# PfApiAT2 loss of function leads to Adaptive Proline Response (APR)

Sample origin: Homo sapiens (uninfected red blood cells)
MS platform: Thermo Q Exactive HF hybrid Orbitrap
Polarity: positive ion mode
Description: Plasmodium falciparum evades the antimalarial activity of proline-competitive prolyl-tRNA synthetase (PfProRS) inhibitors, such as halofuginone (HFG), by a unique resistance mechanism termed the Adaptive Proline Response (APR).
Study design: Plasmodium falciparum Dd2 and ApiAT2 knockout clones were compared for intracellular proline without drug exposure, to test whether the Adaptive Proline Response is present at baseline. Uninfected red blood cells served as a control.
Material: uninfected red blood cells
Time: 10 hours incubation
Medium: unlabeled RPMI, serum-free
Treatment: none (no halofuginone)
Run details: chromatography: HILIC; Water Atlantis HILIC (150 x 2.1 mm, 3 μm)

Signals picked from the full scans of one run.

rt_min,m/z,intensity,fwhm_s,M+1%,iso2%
2.05,123.081,2.2e6,6,-,-
2.05,166.086,2.2e6,2,9,-
2.06,291.216,2.3e6,2,17,10
2.06,228.195,4.5e7,2,14,1
2.06,226.180,1.0e7,2,13,3
2.06,315.133,8.7e6,2,16,-
2.06,502.373,7.6e6,2,28,5
2.06,458.347,7.5e6,2,26,4
2.06,301.118,6.4e6,2,20,-
2.06,214.180,6.2e6,2,12,-
2.06,546.400,4.6e6,2,35,6
2.06,211.169,3.8e6,2,15,-
2.06,193.159,3.7e6,2,13,-
2.06,181.026,3.5e6,2,-,-
2.06,198.185,2.7e6,63,15,-
2.06,291.195,2.6e6,2,17,29
2.06,333.144,2.3e6,2,21,-
2.06,380.336,2.1e6,2,19,-
2.07,244.190,5.4e6,2,15,-
2.07,288.253,2.8e7,2,15,2
2.09,130.159,2.0e6,2,-,-
2.10,130.159,2.2e6,5,-,-
2.13,158.027,5.4e6,13,-,-
2.16,334.310,7.4e7,8,24,2
2.16,231.072,1.0e7,9,8,1
2.16,199.046,5.2e6,8,6,1
2.16,202.216,3.4e6,8,13,-
2.16,186.222,7.3e7,9,13,-
2.16,188.066,1.2e7,8,7,-
2.16,156.040,6.4e6,7,5,-
2.31,124.087,6.7e6,9,7,-
2.31,250.987,5.3e6,43,-,-
2.37,504.323,5.9e6,5,31,-
2.37,487.297,2.7e6,5,35,5
2.43,228.196,2.2e7,3,14,1
2.45,214.180,3.8e6,3,13,-
2.45,226.180,7.5e6,3,13,2
2.45,244.190,4.1e6,3,15,-
2.47,188.066,7.6e6,7,7,-
2.47,301.118,3.1e6,11,-,-
2.47,199.046,2.5e6,7,-,-
2.48,231.072,7.3e6,7,7,1
2.48,156.040,3.3e6,7,6,-
2.64,288.253,1.1e7,10,16,1
2.88,124.087,5.6e6,15,-,-
2.91,632.170,2.2e6,3,41,-
2.99,616.175,9.2e7,24,40,-
2.99,669.179,3.4e7,25,40,33
2.99,652.152,1.0e7,25,-,-
2.99,654.150,3.2e6,25,-,-
2.99,615.184,2.1e6,22,-,-
3.02,618.181,7.9e6,24,-,-
3.02,614.180,6.0e6,23,-,-
3.02,653.157,3.8e6,25,-,-
3.02,667.184,2.1e6,25,-,-
3.02,651.143,2.1e6,25,-,-
3.18,672.179,4.3e6,25,-,-
3.31,124.087,5.2e6,13,-,-
3.37,158.027,3.4e6,64,-,-
3.42,124.087,5.4e6,10,-,-
3.45,158.027,3.3e6,17,-,-
3.51,124.087,3.7e6,4,-,-
3.53,114.092,2.9e6,15,-,-
3.62,80.049,4.9e6,2,-,-
3.65,250.987,2.1e6,55,-,-
3.66,124.087,2.3e6,6,-,-
3.66,80.049,1.1e7,1,5,-
3.68,158.027,3.4e6,2,-,-
3.71,80.049,1.5e7,5,6,-
3.71,158.027,3.2e6,2,-,-
3.73,158.027,3.1e6,1,-,-
3.75,80.049,1.3e7,4,6,-
3.78,678.175,3.5e6,13,41,-
3.79,130.159,2.1e6,8,-,-
3.80,80.050,8.6e6,2,6,-
3.80,158.027,3.6e6,4,-,-
3.80,108.081,2.1e6,3,-,-
3.81,124.087,4.7e6,14,-,-
3.85,80.049,4.2e6,2,-,-
3.86,158.027,3.9e6,1,-,-
3.90,108.081,2.2e6,2,-,-
3.97,108.081,2.7e6,5,8,-
4.00,664.197,6.2e6,7,-,-
4.00,124.087,4.6e6,5,-,-
4.00,108.081,2.5e6,3,-,-
4.00,151.096,2.6e6,15,-,-
4.01,665.200,2.6e6,7,29,4
4.01,717.200,2.2e6,7,43,38
4.06,108.081,2.6e6,2,-,-
4.09,108.081,3.0e6,1,-,-
4.12,108.081,3.0e6,3,-,-
4.14,616.175,8.9e6,2,41,9
4.14,651.145,2.9e6,1,66,29
4.14,669.179,2.8e6,1,40,33
4.19,108.081,3.0e6,2,-,-
4.22,108.081,3.3e6,2,-,-
4.24,650.181,2.6e6,4,39,10
4.25,108.081,3.5e6,2,-,-
4.27,108.081,3.3e6,1,-,-
4.34,195.123,9.2e6,12,-,-
4.35,124.087,3.8e6,8,-,-
4.36,108.081,4.1e6,5,-,-
4.39,108.081,3.8e6,2,-,-
4.43,169.035,3.4e6,13,6,-
4.43,124.087,3.3e6,5,-,-
4.48,108.081,4.3e6,2,-,-
4.50,186.214,2.1e6,9,-,-
4.50,124.087,3.0e6,11,-,-
4.51,108.081,4.6e6,5,-,-
4.54,158.027,6.1e6,52,-,-
4.55,186.214,2.2e6,3,-,-
4.58,186.213,2.5e6,9,-,-
4.61,186.213,2.3e6,5,-,-
4.66,334.310,4.2e8,11,24,3
4.66,108.081,5.2e6,1,-,-
4.66,186.213,2.7e6,5,-,-
4.66,407.412,2.2e6,11,37,40
4.70,108.081,4.6e6,4,-,-
4.72,202.216,1.5e7,16,14,-
4.72,108.081,5.0e6,2,-,-
4.72,186.214,3.2e6,6,-,-
4.75,186.221,5.8e8,14,12,1
4.76,316.320,2.6e6,7,24,3
4.77,131.162,2.4e6,5,-,-
4.77,158.027,5.7e6,15,-,-
4.80,284.331,1.0e8,8,21,-
4.80,130.159,3.9e7,7,9,-
4.80,288.289,1.4e7,6,18,2
4.81,258.279,8.4e6,8,18,-
4.84,239.149,2.6e7,9,11,1
4.85,168.065,6.4e6,7,10,1
4.85,150.055,6.1e6,6,9,-
4.85,256.175,3.0e6,9,-,-
4.86,261.130,7.2e6,8,11,-
4.89,108.081,7.5e6,12,-,-
4.96,627.533,4.6e6,2,45,11
4.96,690.505,3.3e6,2,40,-
4.96,575.503,3.0e6,2,44,-
4.96,714.505,2.3e6,2,43,-
4.96,599.503,2.0e6,2,40,-
4.97,198.097,3.8e6,2,7,-
4.97,137.046,1.3e7,2,6,-
4.97,180.086,3.1e6,2,6,-
4.98,669.179,5.6e6,2,38,36
4.99,711.200,6.2e6,4,43,34
4.99,74.096,3.8e6,2,5,-
4.99,616.175,2.9e7,9,41,8
4.99,697.210,7.9e6,4,42,37
5.01,158.027,4.7e6,2,-,-
5.02,74.096,3.0e6,2,-,-
5.03,158.027,4.8e6,1,-,-
5.04,74.096,3.0e6,22,-,-
5.06,158.027,5.1e6,6,-,-
5.07,186.221,3.0e7,1,13,1
5.07,130.159,4.7e6,1,9,-
5.15,483.376,2.4e6,5,53,-
5.16,158.027,5.2e6,2,-,-
5.24,305.156,8.3e6,8,-,-
5.26,300.201,1.6e7,8,13,2
5.26,283.175,1.5e7,8,13,2
5.31,505.389,2.9e6,5,59,-
5.36,158.027,5.3e6,3,-,-
5.37,334.310,8.3e6,1,23,2
5.37,284.331,3.1e6,1,19,-
5.39,124.087,2.5e6,5,7,-
5.40,158.027,4.9e6,7,-,-
5.44,776.557,6.9e6,3,50,-
5.44,774.541,2.9e6,3,51,-
5.45,750.541,9.5e6,4,-,-
5.45,780.588,7.4e6,4,48,14
5.45,778.572,6.4e6,4,47,-
5.45,527.402,2.6e6,4,53,-
5.47,752.556,1.9e7,4,46,12
5.47,751.544,4.3e6,5,-,-
5.48,748.525,3.5e6,3,47,-
5.50,724.526,9.4e6,3,45,-
5.51,766.536,8.4e6,3,48,-
5.52,768.551,1.0e7,4,47,13
5.53,764.520,6.8e6,3,48,-
5.53,186.221,2.7e6,1,13,-
5.54,740.521,1.9e7,3,45,-
5.56,702.542,3.5e6,3,47,-
5.57,744.552,6.6e6,3,45,-
5.58,742.536,9.5e6,3,45,-
5.58,746.568,3.0e6,3,46,13
5.60,718.537,2.1e7,4,43,11
5.60,549.416,2.4e6,4,66,-
5.60,360.362,2.2e6,5,-,-
5.62,334.310,1.6e8,5,24,3
5.62,716.521,1.3e7,4,44,-
5.63,344.227,5.4e6,7,17,3
5.63,141.958,3.2e6,1,-,-
5.63,182.985,2.5e6,1,-,-
5.64,136.062,3.1e6,4,5,-
5.66,332.331,1.4e7,5,25,-
5.70,124.087,2.4e6,8,-,-
5.70,304.299,1.6e7,4,22,2
5.70,202.216,7.8e6,5,13,-
5.71,158.027,5.6e6,44,-,-
5.73,335.313,5.2e7,5,11,1
